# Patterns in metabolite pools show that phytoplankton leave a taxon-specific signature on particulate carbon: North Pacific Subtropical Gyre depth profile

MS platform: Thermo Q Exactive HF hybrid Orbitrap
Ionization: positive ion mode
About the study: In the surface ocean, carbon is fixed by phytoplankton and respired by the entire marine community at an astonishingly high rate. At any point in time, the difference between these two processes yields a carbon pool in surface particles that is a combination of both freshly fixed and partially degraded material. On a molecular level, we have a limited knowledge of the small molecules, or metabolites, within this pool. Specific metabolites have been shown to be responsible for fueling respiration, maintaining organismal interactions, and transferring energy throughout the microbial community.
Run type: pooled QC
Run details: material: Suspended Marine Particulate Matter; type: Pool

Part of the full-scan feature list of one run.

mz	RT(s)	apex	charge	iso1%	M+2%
141.984	490	2.8e4	-	-	-
127.039	491	3.6e5	-	-	-
141.047	491	2.1e5	-	-	-
130.087	491	1.1e5	-	-	-
126.055	491	8.2e4	-	-	-
110.060	491	8.2e4	-	-	-
223.163	491	8.1e4	-	-	-
96.045	491	7.7e4	-	-	-
116.053	491	6.4e4	-	-	-
183.136	491	4.8e4	-	-	-
102.055	491	4.8e4	-	-	-
111.044	491	4.6e4	-	-	-
98.061	491	3.7e4	-	-	-
183.989	491	3.3e4	-	-	-
172.115	491	2.6e4	-	-	-
144.084	491	2.0e4	-	-	-
199.988	492	2.6e5	-	-	-
111.021	492	1.8e5	-	-	-
188.564	492	6.0e4	-	-	-
91.030	494	4.9e4	-	-	-
277.107	494	4.5e4	1	15	-
347.186	494	3.3e4	-	-	-
620.264	494	2.0e4	-	-	-
260.555	496	2.5e4	-	-	-
267.196	496	2.1e4	-	-	-
225.196	496	3.5e5	-	-	-
111.021	496	2.3e5	-	-	-
141.984	496	2.5e4	-	-	-
123.046	496	2.3e4	-	-	-
281.117	496	2.9e4	-	-	-
156.991	497	1.0e5	-	-	-
104.031	497	9.7e4	-	-	-
111.021	498	2.2e5	-	-	-
111.541	498	5.3e4	-	-	-
226.200	498	5.2e4	-	-	-
157.029	498	3.7e4	-	-	-
433.223	498	2.5e4	-	-	-
277.180	498	2.3e4	-	-	-
145.035	499	1.7e5	-	-	-
141.983	499	2.3e4	-	-	-
178.991	500	4.8e4	-	-	-
188.564	500	7.1e4	-	-	-
198.011	500	1.1e5	-	-	-
216.096	501	4.2e4	-	-	-
197.020	502	2.6e4	-	-	-
111.021	503	2.2e5	-	-	-
102.533	503	5.6e4	-	-	-
123.046	503	2.4e4	-	-	-
188.564	504	7.6e4	-	-	-
214.115	504	2.0e4	-	-	-
111.021	504	2.3e5	-	-	-
141.984	504	2.5e4	-	-	-
193.159	504	2.1e4	-	-	-
99.014	505	2.7e4	-	-	-
315.159	505	1.4e5	1	20	-
217.122	505	3.0e4	-	-	-
415.233	505	3.0e4	-	-	-
273.254	505	2.5e4	-	-	-
211.170	505	2.3e4	-	-	-
228.196	506	2.7e5	1	13	-
250.178	506	3.7e4	1	17	-
349.201	506	2.2e4	-	-	-
367.212	506	1.9e4	-	-	-
234.204	506	2.0e4	-	-	-
188.564	507	6.3e4	-	-	-
123.046	508	2.6e4	-	-	-
127.039	509	3.6e5	-	-	-
141.047	509	1.9e5	-	-	-
130.086	509	9.1e4	-	-	-
110.060	509	8.3e4	-	-	-
111.044	509	8.1e4	-	-	-
96.045	509	7.6e4	-	-	-
126.055	509	7.0e4	-	-	-
99.045	509	5.4e4	-	-	-
127.050	509	5.2e4	-	-	-
102.055	509	4.1e4	-	-	-
98.061	509	3.7e4	-	-	-
128.071	509	3.6e4	-	-	-
113.024	509	3.0e4	-	-	-
183.989	509	2.5e4	-	-	-
156.991	510	9.6e4	-	-	-
316.248	510	3.3e4	-	-	-
123.046	510	2.6e4	-	-	-
415.212	510	2.5e4	-	-	-
199.988	511	2.5e5	1	6	-
528.375	511	3.3e4	1	32	-
141.984	511	2.3e4	-	-	-
172.170	512	6.1e4	-	-	-
276.015	512	4.3e4	-	-	-
351.217	512	2.0e4	-	-	-
91.030	512	5.6e4	-	-	-
231.875	512	2.0e4	-	-	-
445.241	512	1.9e4	-	-	-
440.286	513	7.1e4	1	20	-
269.211	513	3.4e4	-	-	-
141.984	513	2.5e4	-	-	-
375.217	513	6.2e4	1	21	-
189.128	514	2.2e4	-	-	-
235.133	514	1.8e5	1	12	-
217.122	514	6.9e4	1	16	-
349.195	514	4.8e4	1	23	-
191.107	514	2.4e4	-	-	-
199.169	514	4.9e4	-	-	-
111.117	514	3.0e4	-	-	-
183.989	514	2.2e4	-	-	-
271.003	515	3.1e4	-	-	-
284.041	515	4.7e4	-	-	-
216.096	515	3.7e4	-	-	-
343.227	516	1.0e5	1	22	-
325.216	516	3.2e4	1	35	-
123.046	516	2.9e4	-	-	-
361.238	516	2.6e4	-	-	-
401.230	516	2.5e4	-	-	-
311.186	516	3.1e5	1	18	-
356.243	516	6.8e4	1	26	-
396.275	516	3.4e4	-	-	-
599.305	516	3.0e4	1	33	-
333.167	516	2.7e4	-	-	-
199.988	517	2.4e5	-	-	-
593.296	517	2.4e4	-	-	-
216.095	517	4.0e4	-	-	-
245.175	517	2.2e4	-	-	-
111.021	517	2.3e5	-	-	-
123.046	517	2.6e4	-	-	-
103.032	518	3.2e4	-	-	-
111.021	518	2.1e5	-	-	-
406.223	518	2.1e4	-	-	-
183.989	519	2.3e4	-	-	-
141.984	519	2.1e4	-	-	-
343.154	519	2.1e4	-	-	-
154.005	519	2.2e4	-	-	-
199.988	519	2.4e5	-	-	-
111.021	519	2.3e5	-	-	-
343.296	520	9.2e4	1	21	-
216.096	520	3.6e4	-	-	-
201.589	521	2.9e4	-	-	-
181.122	521	2.8e4	-	-	-
433.223	521	2.2e4	-	-	-
351.217	521	4.2e4	1	24	-
396.275	521	3.1e4	-	-	-
277.180	522	2.1e4	-	-	-
199.988	523	2.3e5	-	-	-
141.984	524	2.2e4	-	-	-
99.014	524	2.4e4	-	-	-
111.021	524	1.9e5	-	-	-
404.207	524	2.0e4	-	-	-
387.181	525	3.9e4	1	29	-
432.239	525	3.9e4	1	26	-
482.369	525	2.0e4	-	-	-
111.021	525	2.1e5	-	-	-
91.030	526	5.2e4	-	-	-
149.060	526	4.6e4	-	-	-
167.070	526	3.2e5	1	10	-
121.029	526	3.2e4	-	-	-
291.196	526	2.1e4	-	-	-
396.275	527	4.0e4	1	26	-
368.244	527	2.1e4	-	-	-
333.206	527	2.9e4	-	-	-
345.170	527	2.5e4	-	-	-
99.014	528	2.6e4	-	-	-
123.046	529	2.4e4	-	-	-
183.989	530	2.0e4	-	-	-
111.021	531	2.1e5	-	-	-
123.046	531	3.2e4	-	-	-
141.984	531	2.2e4	-	-	-
315.196	531	2.0e4	-	-	-
299.201	531	6.9e4	1	25	-
247.170	532	2.5e4	-	-	-
91.030	532	5.3e4	-	-	-
277.180	533	6.6e4	1	20	-
295.191	533	4.7e4	-	-	-
141.984	533	2.5e4	-	-	-
267.159	534	3.3e4	-	-	-
358.259	534	2.8e4	-	-	-
344.243	534	2.1e4	-	-	-
351.217	534	8.0e4	1	21	-
293.211	534	5.3e4	-	-	-
396.275	534	4.2e4	-	-	-
216.096	534	3.7e4	-	-	-
371.222	534	2.4e4	-	-	-
275.201	534	5.5e4	-	-	-
188.564	535	6.7e4	-	-	-
91.030	535	5.6e4	-	-	-
317.211	535	3.9e4	-	-	-
199.988	536	2.3e5	1	6	-
111.021	536	2.2e5	-	-	-
307.227	536	9.3e4	1	21	-
289.107	536	8.2e4	1	16	-
309.170	536	2.2e4	-	-	-
131.035	536	2.0e4	-	-	-
315.189	536	9.4e4	1	19	-
140.021	536	8.7e4	-	-	-
325.238	536	2.8e4	-	-	-
419.243	536	2.2e4	-	-	-
370.295	536	2.1e4	-	-	-
359.243	537	1.2e5	1	29	-
193.102	537	9.2e4	1	12	-
135.097	537	2.6e5	1	15	-
192.096	537	2.5e5	1	10	-
268.180	537	5.8e4	-	-	-
